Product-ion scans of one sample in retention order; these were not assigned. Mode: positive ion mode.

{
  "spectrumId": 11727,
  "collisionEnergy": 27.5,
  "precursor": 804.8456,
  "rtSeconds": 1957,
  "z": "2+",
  "msms": [[158.9645,31],[226.9520,100],[227.9552,2],[294.9396,7],[362.9270,43],[430.9149,44],[498.9025,12],[566.8903,8],[634.8771,4],[702.8643,2]]
}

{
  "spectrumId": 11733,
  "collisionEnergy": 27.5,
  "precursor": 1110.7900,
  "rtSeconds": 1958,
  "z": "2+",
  "msms": [[158.9644,12],[226.9519,85],[294.9395,12],[362.9270,79],[430.9149,100],[498.9025,26],[566.8902,20],[634.8771,11],[702.8645,9],[770.8524,6]]
}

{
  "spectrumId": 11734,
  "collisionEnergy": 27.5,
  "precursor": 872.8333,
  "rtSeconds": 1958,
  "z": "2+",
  "msms": [[158.9644,31],[226.9519,100],[294.9395,7],[362.9271,45],[430.9149,55],[431.9186,3],[498.9027,17],[566.8901,16],[634.8773,8],[702.8648,7]]
}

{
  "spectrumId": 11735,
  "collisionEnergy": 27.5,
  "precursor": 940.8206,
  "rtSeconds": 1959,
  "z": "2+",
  "msms": [[158.9644,32],[226.9519,100],[294.9395,7],[362.9269,41],[430.9148,58],[498.9026,24],[566.8899,23],[634.8771,15],[702.8647,13],[770.8522,7]]
}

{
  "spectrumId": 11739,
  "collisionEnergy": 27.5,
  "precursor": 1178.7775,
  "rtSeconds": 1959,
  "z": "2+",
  "msms": [[226.9517,69],[294.9394,10],[362.9267,68],[430.9146,100],[498.9022,32],[566.8896,26],[634.8771,15],[702.8643,15],[770.8519,9],[838.8400,7]]
}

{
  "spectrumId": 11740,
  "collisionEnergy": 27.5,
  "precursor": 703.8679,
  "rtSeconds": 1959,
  "msms": [[90.9772,20],[97.0067,8],[158.9644,29],[159.9678,5],[226.9518,100],[227.9553,42],[228.7536,2],[294.9391,3],[362.9266,7],[363.9301,4]]
}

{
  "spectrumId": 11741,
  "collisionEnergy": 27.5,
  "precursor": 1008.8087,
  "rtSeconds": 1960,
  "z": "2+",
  "msms": [[158.9644,34],[226.9518,100],[362.9267,46],[430.9146,58],[498.9023,24],[566.8897,30],[634.8770,21],[702.8645,21],[770.8527,13],[838.8399,7]]
}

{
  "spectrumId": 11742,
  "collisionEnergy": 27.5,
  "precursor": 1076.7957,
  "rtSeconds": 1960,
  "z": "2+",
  "msms": [[158.9644,31],[226.9518,100],[362.9268,41],[430.9147,54],[498.9022,23],[566.8898,33],[634.8770,24],[702.8644,27],[770.8516,20],[838.8388,13]]
}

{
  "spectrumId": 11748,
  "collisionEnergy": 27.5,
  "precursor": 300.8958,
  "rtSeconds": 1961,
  "msms": [[66.0083,2],[164.9209,100],[232.9084,11]]
}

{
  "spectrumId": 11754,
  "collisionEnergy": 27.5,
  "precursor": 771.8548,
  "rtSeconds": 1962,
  "msms": [[90.9772,23],[97.0056,5],[97.0090,4],[158.9644,24],[159.9674,3],[226.9518,100],[227.9552,32],[294.9395,5],[362.9271,9],[363.9299,7]]
}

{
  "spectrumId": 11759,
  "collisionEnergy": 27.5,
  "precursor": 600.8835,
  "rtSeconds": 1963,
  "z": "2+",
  "msms": [[89.0604,17],[90.9773,34],[97.0058,23],[97.0093,14],[133.0864,30],[158.9646,39],[177.1125,13],[226.9519,100],[294.9391,10],[362.9270,34]]
}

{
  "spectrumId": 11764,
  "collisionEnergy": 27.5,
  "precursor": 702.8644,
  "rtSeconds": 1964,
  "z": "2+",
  "msms": [[158.9644,12],[226.9519,100],[294.9395,5],[362.9270,15],[430.9149,5]]
}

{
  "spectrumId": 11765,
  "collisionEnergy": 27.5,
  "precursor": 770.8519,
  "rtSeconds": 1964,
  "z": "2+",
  "msms": [[158.9644,13],[226.9519,100],[294.9396,7],[362.9270,27],[430.9149,11]]
}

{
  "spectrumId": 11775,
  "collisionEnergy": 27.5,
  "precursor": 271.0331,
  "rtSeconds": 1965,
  "msms": [[57.0708,18],[97.0053,17],[97.0086,47],[109.1017,10],[135.0033,100],[159.0210,37],[171.0640,9],[180.8284,10],[228.9985,14],[254.1127,15]]
}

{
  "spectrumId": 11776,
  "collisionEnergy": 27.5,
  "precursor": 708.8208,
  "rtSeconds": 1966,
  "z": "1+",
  "msms": [[90.9771,5],[97.0085,8],[226.9518,8],[232.8977,7],[232.9081,41],[255.9835,4],[300.8960,100],[360.2382,5],[368.8835,43],[436.8712,13]]
}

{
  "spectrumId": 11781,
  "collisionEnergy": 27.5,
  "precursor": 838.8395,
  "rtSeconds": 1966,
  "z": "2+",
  "msms": [[158.9644,10],[226.9519,100],[294.9394,11],[362.9269,51],[430.9148,30],[498.9026,5],[566.8901,3]]
}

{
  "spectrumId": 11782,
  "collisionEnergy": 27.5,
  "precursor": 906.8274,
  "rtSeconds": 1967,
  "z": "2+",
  "msms": [[158.9643,11],[226.9519,100],[294.9395,10],[362.9269,55],[430.9148,37],[498.9023,6],[566.8903,4],[634.8773,3],[702.8632,2]]
}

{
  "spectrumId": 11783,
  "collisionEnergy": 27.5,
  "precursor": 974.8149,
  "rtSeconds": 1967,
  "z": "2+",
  "msms": [[158.9644,12],[226.9519,100],[294.9396,13],[362.9270,68],[430.9149,62],[498.9027,10],[566.8901,7],[634.8771,4],[702.8659,5],[770.8541,2]]
}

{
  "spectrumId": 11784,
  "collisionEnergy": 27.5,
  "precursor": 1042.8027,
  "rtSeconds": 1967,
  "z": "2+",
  "msms": [[158.9643,13],[226.9519,100],[294.9394,11],[362.9270,82],[430.9149,81],[498.9024,19],[566.8899,10],[634.8766,7],[702.8656,6],[770.8527,4]]
}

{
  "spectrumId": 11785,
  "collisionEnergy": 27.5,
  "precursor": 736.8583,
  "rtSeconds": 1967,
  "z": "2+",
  "msms": [[158.9645,32],[226.9518,100],[227.9545,2],[228.7106,2],[294.9398,6],[362.9270,32],[430.9146,28],[498.9023,5],[566.8889,4]]
}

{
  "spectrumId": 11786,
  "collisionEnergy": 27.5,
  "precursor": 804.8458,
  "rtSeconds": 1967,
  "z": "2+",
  "msms": [[158.9644,29],[226.9519,100],[227.9555,3],[294.9398,6],[362.9270,39],[430.9149,41],[498.9024,12],[566.8904,10],[634.8775,2],[702.8675,3]]
}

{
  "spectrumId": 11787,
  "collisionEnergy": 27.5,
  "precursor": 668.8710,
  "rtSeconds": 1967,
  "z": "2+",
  "msms": [[97.0052,6],[97.0084,9],[158.9644,38],[226.9519,100],[294.9401,8],[362.9269,27],[430.9152,26],[966.4590,4],[997.7676,5],[1109.1898,3]]
}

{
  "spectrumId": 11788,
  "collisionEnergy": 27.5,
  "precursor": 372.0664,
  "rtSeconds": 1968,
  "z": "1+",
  "msms": [[50.0133,36],[97.0063,75],[97.0090,56],[98.9849,94],[103.0396,100],[155.9676,37],[174.9923,95],[241.1752,43],[327.0775,74],[354.4215,44]]
}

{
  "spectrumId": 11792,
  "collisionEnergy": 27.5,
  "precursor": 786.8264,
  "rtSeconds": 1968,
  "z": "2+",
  "msms": [[158.9641,8],[174.9384,12],[226.9519,51],[242.9259,100],[310.9141,8],[362.9275,9],[378.9005,22],[430.9155,5],[446.8893,4],[1278.7552,3]]
}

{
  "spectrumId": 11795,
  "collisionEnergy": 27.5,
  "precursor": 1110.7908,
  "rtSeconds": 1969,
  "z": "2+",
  "msms": [[158.9644,15],[226.9519,87],[294.9396,11],[362.9271,87],[430.9150,100],[498.9026,26],[566.8899,19],[634.8784,5],[702.8654,8],[770.8508,4]]
}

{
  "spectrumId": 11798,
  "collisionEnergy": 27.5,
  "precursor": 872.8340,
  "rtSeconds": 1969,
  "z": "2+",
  "msms": [[158.9644,33],[226.9519,100],[228.6819,4],[294.9390,9],[362.9271,43],[430.9151,54],[498.9023,19],[566.8909,12],[634.8790,6],[702.8645,6]]
}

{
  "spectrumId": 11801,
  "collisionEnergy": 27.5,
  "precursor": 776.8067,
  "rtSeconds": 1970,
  "msms": [[90.9773,22],[97.0062,17],[158.9648,8],[164.9211,7],[226.9517,28],[232.9083,36],[300.8959,100],[368.8835,64],[436.8701,28],[504.8575,7]]
}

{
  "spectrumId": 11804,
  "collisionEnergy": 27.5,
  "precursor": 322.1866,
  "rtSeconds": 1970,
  "msms": [[57.9040,19],[59.9804,19],[97.0072,100],[120.9976,22],[189.0010,23],[207.8991,23],[243.9164,22],[260.1558,23]]
}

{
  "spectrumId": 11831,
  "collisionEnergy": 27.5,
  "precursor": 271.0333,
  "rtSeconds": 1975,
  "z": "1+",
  "msms": [[65.9362,100],[65.9381,19],[89.0253,9],[95.0860,14],[97.0086,22],[112.8500,8],[135.0033,52],[137.9410,9],[159.0211,19],[262.2559,10]]
}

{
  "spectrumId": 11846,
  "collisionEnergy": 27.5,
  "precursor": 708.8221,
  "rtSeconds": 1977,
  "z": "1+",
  "msms": [[65.9959,56],[97.0072,20],[164.9206,6],[226.9520,11],[232.9083,46],[300.8959,100],[368.8233,7],[368.8834,41],[390.9876,5],[436.8101,7]]
}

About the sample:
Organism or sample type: Homo sapiens
MS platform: Thermo Q Exactive Orbitrap
Time: day 19
Extract: ACN phase
Material: Adipocyte spheroids
Treatment: adipogenic differentiation cocktail
Strain: TERT-hWA
Method: ACN phase; reversed phase C18; positive mode
Dataset: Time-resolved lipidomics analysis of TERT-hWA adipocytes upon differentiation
